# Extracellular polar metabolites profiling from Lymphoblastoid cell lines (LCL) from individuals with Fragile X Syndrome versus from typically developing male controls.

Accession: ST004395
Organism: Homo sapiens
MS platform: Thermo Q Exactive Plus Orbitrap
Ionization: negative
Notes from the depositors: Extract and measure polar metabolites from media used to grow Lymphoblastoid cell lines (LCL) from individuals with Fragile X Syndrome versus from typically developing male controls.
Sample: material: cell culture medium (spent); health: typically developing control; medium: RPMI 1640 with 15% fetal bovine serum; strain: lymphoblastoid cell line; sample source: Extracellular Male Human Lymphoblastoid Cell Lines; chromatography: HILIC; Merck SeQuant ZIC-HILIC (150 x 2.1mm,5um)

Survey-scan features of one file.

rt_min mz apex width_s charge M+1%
8.78 239.105 9.9e4 4 - -
8.78 243.100 9.8e4 6 - -
8.78 230.104 9.8e4 4 - -
8.78 432.673 9.5e4 6 - -
8.78 126.030 9.5e4 9 - -
8.78 229.084 9.4e4 4 - -
8.78 224.094 8.7e4 3 - -
8.78 93.044 8.6e4 7 - -
8.78 223.073 7.9e4 10 - -
8.78 232.084 7.8e4 4 - -
8.78 244.084 6.8e4 4 - -
8.78 199.986 6.8e4 14 - -
8.78 345.937 6.8e4 4 - -
8.78 230.067 6.8e4 10 - -
8.78 357.035 6.4e4 15 - -
8.78 227.068 6.3e4 4 - -
8.78 144.066 6.2e4 7 - -
8.78 216.052 6.2e4 6 - -
8.78 252.100 6.1e4 7 - -
8.78 238.084 6.0e4 4 - -
8.78 282.111 5.9e4 4 - -
8.78 239.068 5.9e4 4 - -
8.78 316.070 5.6e4 13 - -
8.78 269.116 5.4e4 6 - -
8.78 244.120 5.2e4 4 - -
8.78 250.084 5.2e4 4 - -
8.78 268.095 5.1e4 4 - -
8.78 234.099 5.0e4 4 - -
8.78 240.100 4.9e4 4 - -
8.78 258.100 4.7e4 4 - -
8.80 191.019 1.8e5 17 - -
8.80 186.040 1.8e5 11 - -
8.80 139.980 1.6e5 14 - -
8.80 316.084 1.4e5 13 - -
8.80 344.082 1.4e5 7 - -
8.80 116.920 1.3e5 19 - -
8.80 247.975 9.7e4 11 - -
8.80 146.102 9.1e4 6 - -
8.80 141.959 7.4e4 6 - -
8.80 103.998 7.1e4 40 - -
8.80 84.937 6.7e4 19 - -
8.80 228.960 6.3e4 13 - -
8.80 336.999 5.6e4 10 - -
8.80 247.094 4.7e4 7 - -
8.83 89.034 3.4e5 14 - -
8.83 267.072 1.4e5 11 - -
8.83 146.064 1.0e5 10 - -
8.83 577.234 7.9e4 14 - -
8.83 113.925 6.7e4 22 - -
8.83 96.984 6.4e4 43 - -
8.83 72.992 6.0e4 23 - -
8.83 301.065 3.7e5 9 1 12
8.83 335.003 1.6e5 9 - -
8.83 356.985 9.7e4 9 - -
8.85 134.035 3.0e5 4 - -
8.85 132.034 1.3e5 13 - -
8.85 323.035 7.5e4 9 - -
8.85 140.045 6.5e4 19 - -
8.85 173.008 5.8e4 12 - -
8.85 162.048 5.3e4 16 - -
8.88 142.050 1.0e5 24 - -
8.88 301.053 7.6e4 8 - -
8.88 83.012 6.7e4 85 - -
8.88 203.057 4.9e4 6 - -
8.88 274.973 2.3e5 11 - -
8.88 323.047 8.1e4 7 1 8
8.90 212.013 1.8e5 14 - -
8.90 330.067 8.4e4 12 1 7
8.90 135.029 5.0e4 20 - -
8.90 128.071 4.7e4 33 - -
8.92 115.002 4.9e5 16 - -
8.92 125.964 2.7e5 12 - -
8.92 160.061 2.2e5 17 - -
8.92 133.026 7.5e4 14 - -
8.92 322.983 7.5e4 10 - -
8.92 224.023 6.0e4 11 - -
8.92 274.014 4.6e4 10 - -
8.93 320.988 1.6e5 11 - -
8.95 207.955 2.6e5 14 - -
8.95 206.958 2.3e5 13 - -
8.95 232.955 1.2e5 12 - -
8.95 132.033 1.2e5 12 - -
8.95 144.975 1.0e5 12 - -
8.95 169.954 6.8e4 12 - -
8.95 273.966 5.5e4 18 - -
8.97 154.011 3.4e5 13 - -
8.97 172.009 1.2e5 14 - -
8.97 143.915 1.1e5 63 - -
8.97 287.038 9.9e4 9 1 11
8.97 321.985 6.5e4 8 - -
8.97 229.961 6.4e4 11 - -
8.97 230.024 4.9e4 10 - -
8.97 344.965 4.7e4 10 - -
8.98 273.883 9.5e4 48 - -
8.98 309.019 7.9e4 9 1 13
9.00 342.969 1.1e5 10 - -
9.00 316.890 9.9e4 32 - -
9.00 171.006 8.2e4 13 - -
9.00 309.032 7.8e4 9 1 9
9.00 331.014 4.9e4 8 - -
